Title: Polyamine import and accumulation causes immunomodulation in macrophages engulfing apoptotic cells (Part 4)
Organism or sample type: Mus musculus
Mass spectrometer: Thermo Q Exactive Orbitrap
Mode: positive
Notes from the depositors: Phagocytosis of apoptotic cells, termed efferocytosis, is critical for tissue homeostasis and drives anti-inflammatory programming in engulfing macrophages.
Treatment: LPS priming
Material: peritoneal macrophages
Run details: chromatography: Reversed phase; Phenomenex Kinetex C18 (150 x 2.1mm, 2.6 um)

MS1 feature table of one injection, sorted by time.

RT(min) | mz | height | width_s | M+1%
3.71 | 126.094 | 2.2e4 | 5 | -
3.72 | 100.067 | 1.0e5 | 5 | -
3.72 | 180.089 | 5.3e4 | 29 | -
3.72 | 153.077 | 4.8e4 | 6 | -
3.72 | 180.100 | 3.9e4 | 14 | -
3.72 | 213.146 | 3.4e4 | 4 | -
3.72 | 703.505 | 2.6e4 | 2 | -
3.72 | 95.057 | 2.4e4 | 6 | -
3.72 | 187.126 | 2.4e4 | 5 | -
3.72 | 81.048 | 1.0e5 | 2 | -
3.72 | 96.064 | 6.7e4 | 14 | -
3.72 | 184.108 | 3.4e4 | 14 | -
3.72 | 94.066 | 2.6e4 | 9 | -
3.72 | 96.045 | 2.3e4 | 5 | -
3.73 | 72.045 | 7.0e5 | 3 | -
3.73 | 82.049 | 6.1e5 | 2 | -
3.73 | 100.060 | 2.5e5 | 2 | -
3.73 | 171.099 | 1.4e5 | 90 | -
3.73 | 81.043 | 1.1e5 | 6 | -
3.73 | 93.045 | 5.9e4 | 5 | -
3.73 | 69.054 | 4.8e4 | 12 | -
3.73 | 123.055 | 2.4e5 | 1 | -
3.73 | 81.049 | 3.7e4 | 3 | -
3.73 | 100.068 | 3.7e4 | 5 | -
3.73 | 96.922 | 2.3e4 | 2 | -
3.77 | 90.977 | 5.9e5 | 2 | -
3.77 | 208.890 | 3.2e4 | 3 | -
3.78 | 217.104 | 1.3e6 | 2 | -
3.78 | 443.232 | 1.2e6 | 1 | -
3.78 | 80.949 | 1.1e6 | 1 | -
3.78 | 85.077 | 8.3e5 | 2 | -
3.78 | 249.914 | 6.6e5 | 1 | -
3.78 | 110.521 | 5.5e5 | 1 | -
3.78 | 277.909 | 5.3e5 | 1 | -
3.78 | 218.919 | 5.2e5 | 1 | -
3.78 | 354.931 | 5.2e5 | 8 | -
3.78 | 128.082 | 4.0e5 | 1 | -
3.78 | 136.062 | 4.0e5 | 1 | -
3.78 | 313.320 | 3.6e5 | 1 | -
3.78 | 402.357 | 3.5e5 | 1 | -
3.78 | 128.118 | 2.2e5 | 1 | -
3.78 | 152.118 | 1.4e6 | 2 | -
3.78 | 115.087 | 1.3e6 | 2 | -
3.78 | 148.087 | 1.3e6 | 2 | -
3.78 | 136.087 | 1.3e6 | 2 | -
3.78 | 87.092 | 1.3e6 | 2 | -
3.78 | 73.077 | 9.5e5 | 1 | -
3.78 | 163.098 | 8.8e5 | 1 | -
3.78 | 95.061 | 7.8e5 | 2 | -
3.78 | 125.071 | 7.8e5 | 2 | -
3.78 | 332.330 | 7.8e5 | 3 | -
3.78 | 151.098 | 6.9e5 | 1 | -
3.78 | 65.020 | 6.8e5 | 1 | -
3.78 | 139.086 | 6.7e5 | 1 | -
3.78 | 116.082 | 6.0e5 | 1 | -
3.78 | 178.122 | 5.8e5 | 1 | -
3.78 | 234.040 | 5.7e5 | 3 | -
3.78 | 135.091 | 5.6e5 | 2 | -
3.78 | 191.129 | 5.3e5 | 1 | -
3.78 | 177.113 | 5.3e5 | 2 | -
3.78 | 289.176 | 5.2e5 | 1 | -
3.78 | 155.118 | 4.5e5 | 1 | -
3.78 | 87.056 | 4.4e5 | 1 | -
3.78 | 178.134 | 4.0e5 | 2 | -
3.78 | 149.082 | 3.8e5 | 1 | -
3.78 | 194.117 | 3.8e5 | 2 | -
3.78 | 190.134 | 3.0e5 | 1 | -
3.79 | 325.936 | 1.5e6 | 2 | 28
3.79 | 162.102 | 1.3e6 | 2 | -
3.79 | 129.102 | 1.2e6 | 2 | -
3.79 | 164.118 | 1.1e6 | 2 | -
3.79 | 230.139 | 1.1e6 | 3 | -
3.79 | 317.924 | 1.0e6 | 1 | -
3.79 | 99.092 | 9.8e5 | 2 | -
3.79 | 190.489 | 9.8e5 | 3 | -
3.79 | 293.998 | 8.8e5 | 2 | -
3.79 | 176.118 | 8.5e5 | 2 | -
3.79 | 113.108 | 8.1e5 | 2 | -
3.79 | 149.107 | 8.1e5 | 2 | -
3.79 | 180.113 | 7.6e5 | 1 | -
3.79 | 127.123 | 5.3e5 | 1 | -
3.79 | 136.112 | 5.2e5 | 2 | -
3.79 | 194.128 | 4.9e5 | 1 | -
3.79 | 248.056 | 4.9e5 | 4 | -
3.79 | 174.102 | 4.3e5 | 2 | -
3.79 | 165.102 | 4.1e5 | 1 | -
3.79 | 105.954 | 2.9e5 | 1 | -
3.79 | 187.980 | 1.5e6 | 1 | -
3.79 | 166.097 | 1.4e6 | 2 | -
3.79 | 138.541 | 1.4e6 | 2 | -
3.79 | 92.007 | 1.3e6 | 1 | -
3.79 | 176.952 | 1.3e6 | 2 | -
3.79 | 236.459 | 1.3e6 | 1 | -
3.79 | 165.991 | 1.3e6 | 2 | -
3.79 | 93.504 | 1.2e6 | 1 | -
3.79 | 125.972 | 1.1e6 | 2 | -
3.79 | 145.980 | 1.1e6 | 2 | -
3.79 | 99.969 | 1.1e6 | 1 | -
3.79 | 194.985 | 1.0e6 | 2 | -
3.79 | 232.004 | 9.0e5 | 1 | -
3.79 | 137.998 | 7.8e5 | 2 | -
3.79 | 326.878 | 7.7e5 | 1 | -
3.79 | 187.007 | 7.5e5 | 1 | -
3.79 | 211.010 | 7.4e5 | 1 | -
3.79 | 286.905 | 7.3e5 | 2 | -
3.79 | 330.203 | 6.6e5 | 2 | -
3.79 | 135.031 | 6.4e5 | 1 | -
3.79 | 159.986 | 5.1e5 | 1 | -
3.80 | 196.993 | 1.5e6 | 3 | -
3.80 | 157.988 | 1.2e6 | 2 | -
3.80 | 117.960 | 1.1e6 | 2 | -
3.80 | 130.035 | 1.0e6 | 2 | -
3.80 | 190.957 | 1.0e6 | 2 | -
3.80 | 113.516 | 9.2e5 | 2 | -
3.80 | 219.975 | 8.7e5 | 2 | -
3.80 | 289.888 | 7.7e5 | 2 | -
3.80 | 195.020 | 7.4e5 | 18 | -
3.80 | 92.006 | 7.0e5 | 2 | -
3.80 | 117.024 | 7.0e5 | 2 | -
3.80 | 193.999 | 6.6e5 | 4 | -
3.80 | 191.014 | 6.3e5 | 2 | -
3.80 | 223.014 | 6.2e5 | 2 | -
3.80 | 134.029 | 5.5e5 | 2 | -
3.80 | 162.983 | 5.1e5 | 3 | -
3.80 | 114.559 | 1.4e6 | 2 | -
3.80 | 168.998 | 1.3e6 | 6 | -
3.80 | 94.547 | 1.3e6 | 1 | -
3.80 | 124.956 | 1.2e6 | 3 | -
3.80 | 193.504 | 1.1e6 | 4 | -
3.80 | 199.014 | 1.1e6 | 2 | -
3.80 | 131.022 | 1.0e6 | 3 | -
3.80 | 313.928 | 1.0e6 | 3 | -
3.80 | 108.523 | 1.0e6 | 4 | -
3.80 | 129.524 | 9.3e5 | 3 | -
3.80 | 154.967 | 8.4e5 | 5 | -
3.80 | 164.067 | 8.1e5 | 2 | -
3.80 | 150.996 | 8.1e5 | 5 | -
3.80 | 91.028 | 7.9e5 | 2 | -
3.80 | 331.913 | 7.1e5 | 3 | -
3.80 | 113.036 | 7.0e5 | 3 | -
3.80 | 131.024 | 6.9e5 | 4 | -
3.80 | 202.509 | 6.9e5 | 6 | -
3.80 | 96.515 | 6.8e5 | 3 | -
3.80 | 83.058 | 6.8e5 | 6 | -
3.80 | 108.525 | 6.5e5 | 5 | -
3.80 | 207.501 | 6.2e5 | 3 | -
3.80 | 192.061 | 5.7e5 | 1 | -
3.80 | 158.096 | 4.9e5 | 3 | -
3.80 | 117.026 | 4.8e5 | 2 | -
3.80 | 130.159 | 4.4e5 | 3 | -
3.80 | 104.532 | 4.4e5 | 2 | -
3.80 | 150.988 | 4.2e5 | 2 | -
3.81 | 94.546 | 1.2e6 | 2 | -
3.81 | 154.485 | 9.3e5 | 2 | -
3.81 | 320.885 | 8.2e5 | 2 | -
3.81 | 70.013 | 7.8e5 | 2 | -
3.81 | 83.518 | 7.8e5 | 2 | -
3.81 | 73.532 | 7.7e5 | 2 | -
3.81 | 179.014 | 7.2e5 | 2 | -
3.81 | 123.546 | 7.0e5 | 2 | -
3.81 | 106.029 | 6.0e5 | 3 | -
3.81 | 327.917 | 5.2e5 | 2 | -
3.81 | 221.993 | 5.2e5 | 8 | -
3.81 | 87.510 | 5.1e5 | 5 | -
3.81 | 103.532 | 2.9e5 | 5 | -
3.81 | 129.536 | 1.5e6 | 2 | -
3.81 | 115.016 | 1.2e6 | 3 | -
3.81 | 153.011 | 1.0e6 | 2 | -
3.81 | 234.459 | 8.5e5 | 2 | -
3.81 | 310.161 | 8.0e5 | 3 | -
3.81 | 163.491 | 6.5e5 | 2 | -
3.81 | 166.486 | 6.3e5 | 2 | -
3.81 | 302.913 | 6.3e5 | 2 | -
3.81 | 69.496 | 3.6e5 | 2 | -
3.81 | 89.003 | 3.4e5 | 2 | -
3.82 | 119.026 | 1.5e6 | 4 | -
3.82 | 222.016 | 1.3e6 | 3 | -
3.82 | 137.000 | 1.2e6 | 2 | -
3.82 | 183.985 | 1.1e6 | 3 | -
3.82 | 116.015 | 1.1e6 | 3 | -
3.82 | 154.983 | 9.8e5 | 3 | -
3.82 | 154.984 | 9.6e5 | 6 | -
3.82 | 203.021 | 9.6e5 | 2 | -
3.82 | 326.919 | 9.1e5 | 2 | -
3.82 | 224.987 | 8.7e5 | 8 | -
3.82 | 90.006 | 8.6e5 | 3 | -
3.82 | 128.951 | 8.4e5 | 2 | -
3.82 | 189.489 | 8.3e5 | 2 | -
3.82 | 99.011 | 7.6e5 | 3 | -
3.82 | 139.963 | 6.5e5 | 2 | -
3.82 | 119.523 | 6.2e5 | 2 | -
3.82 | 89.002 | 5.5e5 | 2 | -
3.82 | 96.961 | 5.2e5 | 3 | -
3.82 | 72.938 | 5.0e5 | 4 | -
3.82 | 524.370 | 4.8e5 | 5 | -
3.82 | 67.996 | 4.4e5 | 2 | -
3.82 | 103.034 | 4.0e5 | 2 | -
3.82 | 129.959 | 3.9e5 | 2 | -
3.82 | 90.007 | 1.3e6 | 3 | -
3.82 | 214.986 | 6.7e5 | 3 | -
